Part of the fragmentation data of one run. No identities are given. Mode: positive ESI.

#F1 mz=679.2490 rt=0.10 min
masses = [164.0723, 243.1073, 337.1066, 338.1106, 365.1349, 365.9622, 366.1389, 368.8073, 371.0587, 373.9371, 398.8532, 425.0728, 478.3836, 516.1288, 521.9736, 524.8784, 534.4390, 566.9439, 582.9268, 590.0607, 626.2838, 654.8456]
heights = [22, 26, 513, 75, 1000, 27, 125, 32, 30, 29, 23, 36, 48, 33, 32, 25, 30, 27, 26, 26, 23, 25]

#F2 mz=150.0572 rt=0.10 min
masses = [95.0795, 105.0244, 132.0042]
heights = [338, 1000, 427]

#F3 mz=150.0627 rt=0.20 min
masses = [105.0272, 105.9624, 106.0186, 110.0046, 130.9600, 131.0474, 132.0030, 133.0024, 150.0595]
heights = [705, 218, 135, 263, 147, 141, 282, 122, 1000]

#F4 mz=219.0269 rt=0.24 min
masses = [105.0289, 116.0676, 129.0064, 130.9977, 143.0169, 143.9975, 149.0099, 149.9909, 150.0104, 155.9967, 158.0282, 159.0424, 162.0307, 173.0297, 177.0073, 177.0248, 177.0561, 183.9937, 187.0742, 190.0620, 191.0414, 191.0957, 191.2352, 194.0247, 195.0191, 197.0332, 200.0156, 200.0451, 202.0175, 203.0394, 208.0395, 208.0582, 209.0491, 216.9798, 217.1106, 219.0281]
heights = [22, 19, 25, 41, 42, 27, 142, 39, 42, 33, 23, 20, 19, 25, 77, 60, 20, 24, 27, 29, 29, 37, 18, 21, 160, 19, 21, 64, 31, 20, 24, 25, 32, 22, 29, 1000]

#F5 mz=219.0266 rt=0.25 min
masses = [84.0410, 90.0584, 116.0704, 125.0155, 130.0523, 131.0012, 134.0853, 147.0316, 149.0132, 155.0287, 156.0307, 156.0633, 158.1060, 159.0703, 161.0296, 171.0793, 172.0890, 174.0689, 174.0992, 175.0439, 177.0095, 178.0149, 178.0324, 186.0744, 189.0255, 190.0556, 192.0521, 195.0262, 195.0858, 200.0400, 200.0596, 200.0838, 201.0730, 202.0703, 202.1261, 219.0285]
heights = [28, 37, 27, 28, 26, 28, 37, 34, 116, 33, 32, 27, 36, 37, 158, 43, 59, 29, 47, 42, 63, 28, 35, 28, 27, 36, 29, 88, 30, 39, 39, 33, 43, 88, 30, 1000]

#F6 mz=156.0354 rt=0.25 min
masses = [83.0658, 85.0250, 91.0378, 93.0180, 93.0496, 95.0562, 105.0179, 108.0121, 110.0686, 111.0150, 111.0694, 112.0251, 112.9844, 113.0170, 113.0328, 115.0365, 117.0169, 118.0232, 119.0094, 120.0237, 121.0375, 124.0002, 124.0327, 125.0123, 126.0248, 128.0195, 129.0232, 130.9990, 133.0293, 134.0185, 135.0288, 138.0236, 139.0480, 147.0298, 149.0118, 156.0376]
heights = [25, 28, 23, 25, 20, 66, 47, 23, 1000, 46, 43, 39, 24, 21, 22, 33, 24, 22, 27, 136, 25, 20, 31, 21, 170, 40, 30, 103, 20, 19, 107, 63, 24, 153, 80, 602]

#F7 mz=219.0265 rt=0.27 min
masses = [86.0974, 97.0136, 99.0465, 114.0873, 115.0863, 127.0442, 127.0830, 128.0277, 130.0537, 130.9941, 134.0401, 142.0511, 153.0411, 155.0847, 156.0349, 156.0625, 157.1138, 158.0351, 159.0767, 160.0617, 164.0288, 167.0126, 175.1070, 177.0019, 184.0930, 186.0733, 189.1239, 190.0528, 191.0365, 195.0146, 200.0493, 201.0840, 201.1248, 210.1071, 217.1112, 219.0258]
heights = [111, 92, 60, 64, 56, 60, 58, 58, 77, 88, 71, 56, 62, 62, 131, 81, 64, 75, 83, 83, 90, 73, 68, 94, 68, 79, 71, 71, 73, 79, 90, 174, 99, 77, 79, 1000]

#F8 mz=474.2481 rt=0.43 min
masses = [86.0929, 131.0531, 132.1001, 133.1025, 134.0999, 135.1000, 147.0100, 147.0822, 162.0178, 163.0755, 168.0785, 171.1138, 198.0722, 201.1046, 218.1412, 227.0624, 256.0654, 256.0839, 257.0438, 261.1143, 262.0448, 265.0578, 299.1126, 309.0320, 326.0910, 328.9897, 337.1079, 344.0758, 347.0687, 352.0341, 354.0181, 356.6552, 373.0827, 400.0308, 400.1576, 445.0437]
heights = [121, 45, 1000, 40, 28, 28, 30, 28, 27, 224, 33, 33, 33, 36, 41, 32, 28, 28, 31, 26, 28, 28, 39, 31, 31, 26, 24, 24, 27, 32, 44, 37, 26, 39, 28, 33]

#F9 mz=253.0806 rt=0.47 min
masses = [91.0508, 99.0394, 109.0403, 118.0386, 120.0711, 124.9880, 126.0550, 136.0664, 136.9263, 139.0498, 143.0426, 144.1081, 159.1014, 162.0976, 163.0754, 165.0515, 172.9726, 176.0349, 190.9580, 191.0715, 195.0493, 205.9779, 206.0953, 208.0038, 209.0806, 216.0960, 227.0264, 230.0114, 233.0757, 234.0994, 235.0709, 235.1028, 236.0719, 236.8203, 249.0350, 253.0791]
heights = [86, 78, 75, 75, 63, 78, 55, 84, 81, 84, 75, 63, 84, 75, 98, 58, 72, 52, 98, 66, 86, 69, 55, 75, 69, 98, 69, 52, 61, 72, 369, 66, 228, 55, 69, 1000]

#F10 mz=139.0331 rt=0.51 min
masses = [79.0504, 96.9705, 97.0564, 99.9449, 121.0361, 121.9267, 122.0354, 139.0369]
heights = [71, 45, 58, 50, 363, 45, 93, 1000]

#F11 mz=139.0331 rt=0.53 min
masses = [93.0459, 111.0338, 120.9291, 121.0374, 121.0665, 128.0217, 137.0524]
heights = [176, 137, 168, 1000, 244, 145, 145]

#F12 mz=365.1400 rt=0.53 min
masses = [84.0756, 125.0274, 129.0582, 130.0809, 131.0010, 142.9387, 156.0689, 173.0138, 173.1203, 189.1201, 191.0218, 191.1011, 192.0542, 197.0877, 198.9946, 203.0078, 243.1553, 246.9795, 247.0493, 249.0778, 250.1094, 256.0027, 265.1218, 267.0554, 271.0457, 281.1499, 294.0659, 303.1807, 332.1054, 346.1154, 363.2171, 365.1360]
heights = [19, 26, 20, 16, 27, 20, 18, 32, 20, 13, 43, 15, 14, 18, 17, 23, 31, 20, 115, 18, 13, 29, 14, 14, 14, 13, 13, 25, 15, 23, 20, 1000]

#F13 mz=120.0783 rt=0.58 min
masses = [78.9805, 87.0005, 103.0496, 120.0792]
heights = [73, 44, 117, 1000]

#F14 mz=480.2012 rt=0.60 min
masses = [105.0320, 120.0793, 131.0478, 149.0248, 149.0585, 163.0605, 166.0865, 167.0800, 168.0312, 174.9871, 179.0650, 187.1079, 211.1088, 246.9826, 255.0950, 260.0718, 263.0961, 269.9347, 283.0889, 288.0175, 300.1040, 305.1005, 318.9558, 325.1314, 337.1049, 338.1033, 355.0732, 357.0432, 362.8884, 364.8956, 381.0416, 386.9362, 391.2639, 411.9813, 431.2083, 447.1663]
heights = [49, 359, 39, 54, 147, 35, 1000, 42, 54, 44, 47, 39, 39, 40, 54, 46, 76, 37, 105, 40, 37, 42, 46, 34, 105, 88, 40, 47, 34, 59, 35, 37, 52, 39, 47, 39]

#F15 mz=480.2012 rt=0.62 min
masses = [80.0409, 120.0834, 157.0432, 164.9119, 165.9724, 166.0869, 167.0889, 223.0600, 233.0503, 233.0760, 249.1259, 281.1549, 301.0184, 303.0279, 303.0827, 337.1010, 338.1090, 341.2393, 354.1859, 377.0964, 383.1052, 383.9151, 402.9820, 435.9533]
heights = [50, 381, 56, 54, 48, 1000, 273, 40, 46, 104, 46, 50, 62, 50, 42, 238, 73, 58, 56, 56, 33, 58, 65, 52]

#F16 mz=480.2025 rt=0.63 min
masses = [120.0790, 121.0792, 149.0597, 156.1025, 166.0844, 167.0871, 168.0394, 188.0745, 193.0489, 195.1185, 220.0865, 233.0763, 273.0931, 296.0696, 313.0512, 317.8469, 331.0842, 337.1067, 338.0909, 359.3825, 365.1328, 371.0329, 375.0521, 382.4277, 386.9589, 396.0743, 406.8945, 427.0526, 455.9211]
heights = [283, 34, 23, 33, 1000, 72, 32, 34, 37, 23, 37, 38, 37, 22, 23, 20, 20, 138, 20, 28, 24, 20, 22, 28, 29, 27, 23, 20, 22]

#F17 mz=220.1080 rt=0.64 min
masses = [80.9405, 95.0561, 105.0368, 114.0525, 115.0733, 126.1099, 129.0675, 138.9166, 149.0568, 149.1066, 152.0265, 154.9981, 157.0877, 161.9930, 173.1236, 174.0341, 175.0089, 176.1173, 177.1237, 177.9420, 179.9766, 182.0302, 190.0696, 191.1352, 193.0761, 195.0412, 199.0240, 200.0671, 201.0671, 203.0688, 208.0544, 213.9598, 218.0545, 220.1099]
heights = [48, 277, 59, 57, 57, 37, 41, 50, 59, 70, 68, 48, 48, 63, 68, 72, 76, 1000, 142, 107, 48, 35, 76, 55, 55, 39, 41, 65, 44, 65, 70, 41, 50, 448]

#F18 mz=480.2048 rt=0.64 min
masses = [103.0497, 120.0781, 121.0732, 149.0597, 150.0621, 160.9907, 166.0851, 167.0895, 168.0846, 195.0292, 206.0208, 233.0758, 237.0175, 274.8979, 277.1111, 281.9373, 284.0868, 285.0619, 302.1323, 311.9803, 313.2209, 316.0011, 321.0288, 323.0977, 330.0221, 336.1840, 337.1031, 345.9433, 352.0133, 364.1218, 364.9562, 365.1319, 385.1801, 394.0961]
heights = [30, 318, 28, 112, 24, 23, 1000, 74, 33, 32, 23, 34, 32, 19, 25, 32, 29, 40, 25, 35, 21, 32, 32, 30, 25, 23, 91, 19, 22, 22, 22, 21, 24, 30]

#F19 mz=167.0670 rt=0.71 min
masses = [84.9587, 85.0628, 93.0699, 103.0507, 105.0276, 107.0501, 107.0828, 109.0253, 109.0634, 120.0553, 120.0781, 121.0825, 131.0463, 140.0384, 149.0584, 149.9497, 155.9764, 167.0682]
heights = [17, 14, 18, 14, 15, 21, 13, 14, 17, 41, 1000, 173, 16, 17, 43, 11, 15, 40]

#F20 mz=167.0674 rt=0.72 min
masses = [84.9560, 102.9684, 103.0518, 107.0433, 107.0698, 110.0551, 120.0793, 121.0816, 127.0380, 127.0516, 131.0490, 145.0247, 149.0533, 150.0602, 154.0476, 154.0685, 163.0303, 165.0298, 167.0675]
heights = [62, 31, 23, 18, 28, 23, 1000, 38, 30, 28, 60, 31, 19, 28, 28, 17, 48, 21, 120]

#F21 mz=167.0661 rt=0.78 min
masses = [84.9576, 99.0369, 105.0269, 118.9917, 120.0784, 135.0428, 139.1086, 143.9922, 167.0680]
heights = [132, 90, 87, 116, 199, 80, 61, 87, 1000]

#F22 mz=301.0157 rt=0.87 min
masses = [120.9109, 153.0891, 157.0560, 157.0842, 163.0378, 167.0464, 174.0324, 185.0824, 186.0848, 187.0926, 197.9621, 210.1127, 211.1113, 221.0596, 222.0573, 222.0946, 223.0526, 229.0114, 231.0657, 234.9984, 235.1212, 237.2107, 238.0242, 240.9995, 241.0898, 253.0845, 254.9959, 256.0547, 257.9454, 273.0678, 273.1038, 281.0952, 281.1445, 288.0699]
heights = [67, 48, 91, 198, 67, 75, 80, 247, 177, 56, 70, 70, 59, 1000, 190, 51, 137, 54, 56, 51, 46, 72, 56, 113, 86, 48, 51, 75, 62, 89, 48, 46, 70, 48]

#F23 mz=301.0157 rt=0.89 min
masses = [109.0927, 125.0584, 131.9475, 152.0080, 157.0856, 169.0327, 173.0202, 179.0010, 184.0697, 185.0792, 186.0902, 187.0941, 198.9988, 203.0686, 204.0306, 204.9508, 206.0281, 215.0537, 218.8741, 220.0587, 221.0582, 222.0604, 223.0577, 224.0599, 239.0664, 241.0910, 245.8254, 247.2337, 270.1034, 271.0445, 273.0921, 283.0461, 285.9960, 298.0544, 299.1034, 301.0187]
heights = [39, 39, 39, 49, 60, 48, 32, 56, 51, 48, 120, 39, 46, 32, 56, 40, 56, 33, 42, 40, 1000, 113, 208, 44, 55, 49, 51, 39, 32, 56, 40, 51, 49, 35, 46, 246]

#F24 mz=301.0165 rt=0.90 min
masses = [107.0639, 129.0511, 134.0551, 137.0223, 137.0781, 157.0808, 185.0818, 186.0875, 188.9232, 194.0901, 204.0338, 206.0282, 208.9904, 221.0137, 221.0592, 222.0606, 223.0558, 226.9622, 229.0083, 236.0528, 237.1055, 243.9602, 247.0161, 267.1599, 281.1235, 281.1649, 282.1387, 284.1123, 284.1707, 294.9367, 299.1299, 299.1805, 301.0160]
heights = [21, 15, 17, 22, 26, 45, 113, 270, 15, 29, 56, 22, 22, 25, 1000, 28, 160, 17, 23, 22, 21, 25, 21, 18, 20, 23, 32, 18, 15, 21, 15, 21, 187]

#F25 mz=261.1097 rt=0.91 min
masses = [99.0746, 132.0977, 178.9621, 178.9974, 187.0268, 191.0229, 201.0706, 202.0501, 207.1022, 208.1055, 217.0262, 226.1492, 231.9862, 237.9483, 243.1324, 243.1454, 261.1104]
heights = [62, 93, 69, 69, 76, 76, 93, 76, 62, 86, 103, 96, 93, 62, 55, 96, 1000]

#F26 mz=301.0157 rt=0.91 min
masses = [112.0252, 127.0713, 145.9560, 157.0891, 162.0703, 172.0565, 185.0822, 186.0883, 187.0945, 200.0931, 203.9862, 204.0320, 205.0353, 205.1118, 208.0740, 211.0928, 212.9976, 219.0376, 221.0592, 222.0621, 223.0575, 224.0552, 225.0147, 225.1830, 226.0672, 238.9723, 254.1777, 258.1032, 273.0692, 284.1281, 299.1450, 301.0149]
heights = [46, 34, 35, 34, 34, 21, 103, 128, 44, 31, 35, 74, 71, 32, 31, 23, 24, 27, 1000, 165, 193, 24, 31, 62, 36, 31, 30, 38, 60, 31, 36, 235]

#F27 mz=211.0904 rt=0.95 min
masses = [105.0286, 149.0582, 150.0614, 160.9926, 166.0932, 169.1184, 175.1557, 177.1138, 192.0817, 192.9847, 193.0805, 193.1646, 195.1235, 211.0921]
heights = [225, 1000, 27, 27, 38, 39, 59, 40, 32, 29, 27, 32, 94, 227]

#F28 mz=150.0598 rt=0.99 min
masses = [105.0299, 122.0464, 130.9428, 132.0439, 150.0612]
heights = [905, 137, 158, 260, 1000]

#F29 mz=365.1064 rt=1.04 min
masses = [89.0551, 116.0678, 149.0178, 157.0835, 191.0606, 209.0766, 219.0534, 221.0589, 233.0785, 237.0753, 239.0905, 243.1113, 244.0428, 244.1122, 245.1092, 246.0709, 246.9689, 249.0256, 250.0829, 270.0547, 282.0761, 283.0804, 287.0459, 287.1078, 289.0266, 298.0527, 320.0236, 326.8818, 327.1112, 345.0434, 349.2001, 359.8894, 363.1417, 363.1771]
heights = [124, 108, 108, 335, 146, 92, 211, 135, 1000, 92, 103, 238, 151, 162, 173, 103, 130, 124, 87, 92, 162, 135, 108, 130, 216, 146, 168, 146, 141, 216, 97, 135, 146, 114]

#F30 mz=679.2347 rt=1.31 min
masses = [174.0148, 214.0801, 225.1063, 235.0529, 247.0499, 337.1033, 338.1081, 361.0660, 365.1364, 366.1395, 367.1437, 377.1479, 394.8265, 403.0100, 428.4940, 457.4611, 515.4448, 543.2558, 588.0359, 599.2933, 638.9437, 657.8442, 675.3062]
heights = [33, 27, 28, 57, 38, 419, 136, 34, 1000, 543, 81, 38, 38, 27, 35, 31, 27, 41, 31, 33, 28, 23, 24]

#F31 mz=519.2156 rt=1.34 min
masses = [83.0194, 146.0621, 159.0848, 175.0358, 188.0181, 188.0724, 205.0980, 206.1024, 213.0808, 217.0952, 225.1200, 229.0818, 258.0384, 261.1157, 282.0722, 311.2618, 327.0084, 337.1018, 337.1656, 338.0993, 346.2297, 351.0022, 351.3645, 365.1350, 370.1869, 383.1426, 425.0097, 429.9721, 431.9805, 433.1296, 444.8715, 444.9143, 449.9546]
heights = [43, 97, 69, 46, 64, 369, 1000, 84, 48, 59, 41, 41, 43, 51, 66, 71, 69, 211, 69, 104, 79, 56, 43, 46, 41, 48, 41, 48, 59, 53, 104, 48, 43]

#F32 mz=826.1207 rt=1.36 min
masses = [144.0836, 146.0578, 188.0718, 193.0468, 201.0324, 205.1040, 227.0808, 233.0778, 414.9201, 456.9722, 466.8108, 489.8723, 516.9632, 530.8854, 540.0112, 547.0117, 556.8261, 613.2122, 618.9364, 621.9134, 622.0294, 622.3080, 623.0341, 623.8245, 641.4720, 645.8909, 645.9371, 694.9420, 730.7473, 731.8204, 791.6616]
heights = [53, 95, 150, 92, 47, 74, 66, 111, 63, 79, 68, 61, 42, 74, 45, 55, 58, 45, 53, 68, 1000, 50, 218, 47, 105, 76, 47, 45, 55, 45, 55]

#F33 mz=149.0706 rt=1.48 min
masses = [105.0296, 118.0425, 125.0078, 130.0289, 131.0949, 132.0011, 135.0243, 138.0609]
heights = [1000, 136, 124, 195, 172, 124, 142, 136]

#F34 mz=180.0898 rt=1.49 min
masses = [96.9933, 97.0996, 105.0306, 109.0406, 115.0048, 125.0921, 136.9362, 145.0515, 157.9676, 164.9857, 169.0845, 171.0840, 174.2067, 180.0896]
heights = [104, 134, 72, 101, 52, 147, 62, 78, 65, 52, 85, 1000, 88, 485]

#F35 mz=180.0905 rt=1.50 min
masses = [107.0835, 118.0448, 125.0943, 143.1058, 144.0583, 144.1019, 147.0129, 149.0999, 157.9679, 159.9698, 161.9460, 162.1997, 168.0816, 171.0841, 173.0800, 174.9674, 180.0902]
heights = [53, 43, 101, 113, 37, 45, 56, 56, 39, 37, 33, 64, 47, 1000, 66, 35, 778]

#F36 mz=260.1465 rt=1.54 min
masses = [83.0451, 86.0932, 100.1066, 116.9630, 123.0813, 124.1166, 125.0919, 130.0485, 131.0457, 132.1011, 143.1123, 147.0709, 158.9767, 159.0291, 163.0924, 171.0849, 180.0894, 181.0273, 181.0946, 182.0872, 198.1060, 199.0645, 201.9730, 203.9743, 205.0079, 205.1191, 215.0425, 221.0558, 223.0917, 231.0057, 232.0297, 236.0910, 244.1189, 244.1615, 247.0328]
heights = [49, 104, 58, 40, 58, 42, 84, 36, 78, 238, 200, 62, 49, 40, 71, 598, 1000, 47, 69, 51, 44, 73, 67, 51, 96, 38, 53, 47, 67, 51, 78, 40, 98, 36, 40]

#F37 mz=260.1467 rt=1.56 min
masses = [102.0508, 104.0488, 125.0979, 127.0661, 136.9488, 143.1038, 149.9778, 153.9593, 154.9255, 157.0141, 171.0579, 171.0842, 172.0754, 173.0528, 175.9747, 180.0887, 197.1251, 198.1142, 203.0043, 203.0864, 205.0097, 216.0825, 217.0797, 231.0303, 231.0784, 232.0321, 242.9883, 243.0280, 243.1180, 244.1192]
heights = [48, 48, 243, 57, 60, 455, 63, 54, 63, 63, 48, 725, 81, 57, 75, 1000, 69, 84, 78, 57, 57, 87, 96, 84, 162, 93, 57, 159, 81, 57]

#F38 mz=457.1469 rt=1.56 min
masses = [125.0955, 139.0244, 180.0828, 181.0443, 217.0742, 229.0826, 231.1076, 245.0255, 245.0711, 267.0534, 268.9319, 279.0059, 280.0303, 280.8917, 285.0617, 294.1000, 295.0565, 297.0379, 297.1205, 298.0383, 299.1546, 312.8509, 315.0450, 315.0772, 316.0695, 317.0402, 317.0999, 320.0535, 337.0995, 347.1462, 376.0927, 377.0988, 380.0381, 395.1885, 412.1751, 457.1435]
heights = [75, 65, 84, 62, 65, 107, 104, 114, 52, 75, 114, 101, 68, 84, 78, 71, 123, 438, 68, 55, 55, 58, 1000, 114, 68, 130, 68, 58, 107, 55, 71, 71, 65, 101, 75, 130]

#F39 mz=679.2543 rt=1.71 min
masses = [179.0643, 181.0800, 233.0801, 262.9521, 270.9625, 291.0845, 304.0906, 337.1081, 338.1093, 339.1082, 362.2785, 365.0315, 365.1355, 365.2073, 366.1338, 367.1424, 382.9610, 422.7898, 438.0107, 438.0696, 448.9592, 479.1586, 519.1743, 522.8841, 562.0311, 626.8604, 646.8919]
heights = [43, 49, 63, 45, 72, 45, 43, 888, 159, 87, 40, 47, 1000, 43, 347, 105, 47, 40, 40, 58, 45, 38, 47, 58, 40, 45, 43]

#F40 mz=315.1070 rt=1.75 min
masses = [91.0500, 105.0298, 106.0322, 115.1262, 144.0809, 144.1012, 149.0576, 150.0624, 151.0642, 157.0444, 157.0831, 171.0613, 177.1492, 181.0569, 181.0798, 197.0659, 209.0714, 254.1454, 276.9330, 297.0313]
heights = [10, 118, 19, 17, 33, 21, 1000, 130, 14, 12, 14, 11, 11, 17, 11, 12, 14, 11, 21, 12]

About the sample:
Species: Homo sapiens
Mass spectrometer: maXis
Material: skin
Clinical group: healthy
Dataset: DrugMetabolism
MassIVE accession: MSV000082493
